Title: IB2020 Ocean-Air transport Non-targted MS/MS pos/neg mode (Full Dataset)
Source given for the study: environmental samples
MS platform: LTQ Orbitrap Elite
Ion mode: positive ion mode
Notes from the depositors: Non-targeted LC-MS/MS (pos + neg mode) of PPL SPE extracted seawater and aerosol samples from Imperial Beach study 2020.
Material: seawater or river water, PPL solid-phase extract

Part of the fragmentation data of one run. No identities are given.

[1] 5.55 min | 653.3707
653.3772 100
89.0595 14
103.0386 11
133.0856 10
86.0959 8
347.0291 6
305.1531 6
562.1823 6
119.8816 6
434.4872 5
179.9053 5
97.1212 5
81.8865 5
147.1047 5
59.8863 5
132.9212 5
187.1339 5
79.9449 5

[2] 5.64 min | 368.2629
129.0901 100
351.1774 11
336.1144 10
333.1675 9
305.1729 9
315.1571 8
305.1359 8
350.1607 8
351.1414 6
350.2294 6
287.1628 6
322.1420 5
332.1879 5
290.1408 5
190.1587 5
323.1478 5
336.2509 5
340.1935 4
128.1061 4
333.1321 4
336.1462 4

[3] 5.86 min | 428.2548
428.2536 100
392.2772 7
393.2807 2
252.1581 1
288.1346 1

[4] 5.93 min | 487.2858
487.2848 100
469.1811 3
469.2304 2
455.2588 2
239.0823 2
175.1106 2
443.1992 2
129.0904 2
133.0854 1
135.0796 1
353.1357 1
217.1215 1
177.0899 1
151.0741 1
89.0592 1
107.0846 1
163.0751 1
215.1071 1
145.1008 1
399.2117 1
179.1049 1
455.1621 1

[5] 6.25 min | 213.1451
213.1449 100
185.1310 1
185.0948 1
171.1159 1
195.1353 1
157.0999 1
177.1261 1
195.1154 1
171.0792 1

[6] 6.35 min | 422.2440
390.2169 100
391.2202 18
422.2404 14
354.2405 4

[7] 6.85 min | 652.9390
372.8560 100
236.0671 92
168.0049 34
389.8824 18
245.9521 8
149.9945 8
86.0958 5
218.0567 5
180.0048 5

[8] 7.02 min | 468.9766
468.9752 100
174.0666 11
169.0122 5
175.0743 4
186.0149 2
342.0709 1
326.9499 1
300.9700 1
324.0611 1

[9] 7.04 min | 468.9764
468.9750 100
174.0665 11
169.0122 6
175.0742 5
186.0148 2
342.0710 1
326.9495 1
300.9698 1
324.0611 1

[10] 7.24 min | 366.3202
266.0830 100
348.2137 84
265.0793 76
133.0848 73
151.0948 72
184.1396 67
246.0762 65
247.0823 65
348.2835 59
89.0586 46
195.1214 46
149.1918 42
108.9538 38
92.0714 37
116.0689 36
88.1082 36
67.9182 35

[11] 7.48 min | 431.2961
431.2951 100
430.2838 14

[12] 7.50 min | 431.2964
431.2948 100
430.2834 23

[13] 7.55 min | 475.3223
475.3207 100
474.3092 13

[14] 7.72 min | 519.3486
519.3463 100
518.3348 16

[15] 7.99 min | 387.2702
387.2686 100
386.2573 22

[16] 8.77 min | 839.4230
839.4185 100
547.2469 31
549.2670 8
527.1481 4
509.1461 3
659.2122 2
330.7990 2
88.9849 2
606.0491 2
327.2976 2
254.0704 2
267.0611 2
175.7919 2
290.0352 2
390.1127 2
308.8150 2
373.0727 2
70.8916 2
310.3106 2
91.0775 2
72.9571 2

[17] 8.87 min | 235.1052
235.1050 100
151.0382 58
111.0529 23
152.0414 2

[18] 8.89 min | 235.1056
235.1050 100
151.0382 48
111.0529 18

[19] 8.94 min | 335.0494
335.0485 100
208.1446 60
207.1369 28
193.1213 12
152.0824 3
240.1342 3

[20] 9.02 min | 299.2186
299.2180 100
298.3458 20
299.3485 6

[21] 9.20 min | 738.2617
574.3707 100
575.3739 55
576.3859 33
577.3892 15
132.1012 9
400.2306 6
440.2615 5
480.2933 5
192.1220 5
610.3470 5

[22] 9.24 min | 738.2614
574.3696 100
575.3731 33
576.3854 27
577.3872 7
400.2303 6
440.2628 5
738.2601 5
610.3481 4

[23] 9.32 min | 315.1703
315.1688 100
170.0846 61
154.1075 33
283.1128 3
186.1637 3
114.9605 3
153.1013 3

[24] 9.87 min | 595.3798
595.3785 100

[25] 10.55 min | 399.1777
399.1764 100
142.9377 5
199.0720 1
319.2189 1
381.3111 1

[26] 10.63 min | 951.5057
677.3097 100
405.1343 81
515.2577 59
951.4990 51
347.0926 26
678.3159 11
789.4537 9
365.1030 7
406.1359 5
516.2584 5
331.2261 5
243.0841 5

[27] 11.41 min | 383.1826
383.1811 100
142.9376 26
327.0752 6
109.0998 3
160.9477 1
332.0744 1
181.0186 1
152.9345 1
67.9641 1

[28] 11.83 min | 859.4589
583.2483 100
859.4514 66
603.2167 40
270.9836 17
321.1773 10
329.0238 9
584.2505 8
301.2085 6
555.2171 4

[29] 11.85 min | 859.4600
583.2479 100
859.4510 57
603.2167 42
270.9841 17
321.1781 13
329.0257 11
584.2516 6
301.2094 5
555.2120 4

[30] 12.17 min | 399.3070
399.3066 100
381.3098 1
185.0244 1

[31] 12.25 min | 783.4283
555.2174 100
783.4246 45
556.2208 24
270.9844 11
273.1783 9
329.0260 5

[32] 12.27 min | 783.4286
555.2178 100
783.4250 47
556.2211 25
270.9844 11
273.1788 10
329.0258 5

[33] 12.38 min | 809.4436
555.2170 100
809.4391 79
581.2326 58
556.2208 15
270.9844 15
329.0254 9
299.1942 9
582.2378 7
273.1791 6
288.9942 5

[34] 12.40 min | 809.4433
555.2170 100
809.4395 65
581.2322 53
556.2205 17
270.9840 16
582.2358 11
299.1938 8
329.0258 8
273.1779 7

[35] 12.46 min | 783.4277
555.2170 100
783.4240 44
556.2203 30
270.9839 11
273.1783 10
557.2183 9
329.0255 6

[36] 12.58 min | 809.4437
555.2170 100
809.4393 87
581.2325 58
556.2200 19
270.9839 19
582.2361 13
299.1945 11
329.0247 8
273.1777 7
288.9951 5

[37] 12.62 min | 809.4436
555.2173 100
809.4393 78
581.2328 59
270.9840 19
556.2198 18
582.2353 12
299.1943 9
329.0255 9
273.1781 6
288.9949 4

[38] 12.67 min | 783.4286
555.2173 100
783.4245 43
556.2208 23
270.9843 11
273.1785 10
329.0255 5

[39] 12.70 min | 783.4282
555.2172 100
783.4240 42
556.2202 21
270.9840 11
273.1783 9
329.0259 5

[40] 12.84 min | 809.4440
555.2169 100
809.4390 79
581.2320 65
270.9842 22
329.0257 11
299.1953 8
273.1783 8
582.2304 5
556.2142 4

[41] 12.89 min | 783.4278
555.2171 100
783.4236 47
556.2204 16
270.9841 9
273.1783 9
329.0263 4

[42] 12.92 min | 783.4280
555.2170 100
783.4241 49
556.2208 10
273.1783 9
270.9844 9
329.0257 5

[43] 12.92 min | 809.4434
555.2174 100
581.2327 76
809.4399 71
270.9845 23
556.2203 15
582.2362 13
329.0261 12
299.1934 11
273.1785 9
288.9946 4

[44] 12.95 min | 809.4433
555.2170 100
581.2325 79
809.4395 69
270.9839 23
556.2210 19
582.2355 18
299.1939 13
273.1788 10
329.0252 10
288.9953 5

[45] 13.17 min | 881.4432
603.2166 100
605.2325 65
881.4406 60
270.9840 26
329.0257 20
321.1772 15
323.1939 15
604.2194 8
288.9939 6

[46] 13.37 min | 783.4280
555.2175 100
783.4244 58
270.9846 10
273.1785 8
329.0262 4

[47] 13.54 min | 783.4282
555.2167 100
783.4232 47
557.4133 11
270.9842 8
273.1786 7
329.0253 4

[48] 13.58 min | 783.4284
555.2161 100
783.4233 50
557.4136 18
273.1772 10
270.9839 8
329.0236 4
325.2323 4

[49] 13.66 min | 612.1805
357.0648 100
355.0671 56
239.0930 50
91.0564 41
299.0593 35
356.0678 35
301.0568 34
167.0541 28
241.0900 25
375.0751 21
285.0070 21
420.9897 19
240.0938 18
300.0598 16
287.0080 16
303.0181 14
373.0779 11
114.0723 10
305.0167 10
221.0823 10
268.9761 9
417.0304 9

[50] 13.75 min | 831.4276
555.2173 100
831.4240 71
603.2169 59
270.9843 23
556.2212 18
321.1779 12
604.2211 11
273.1782 10
329.0256 9
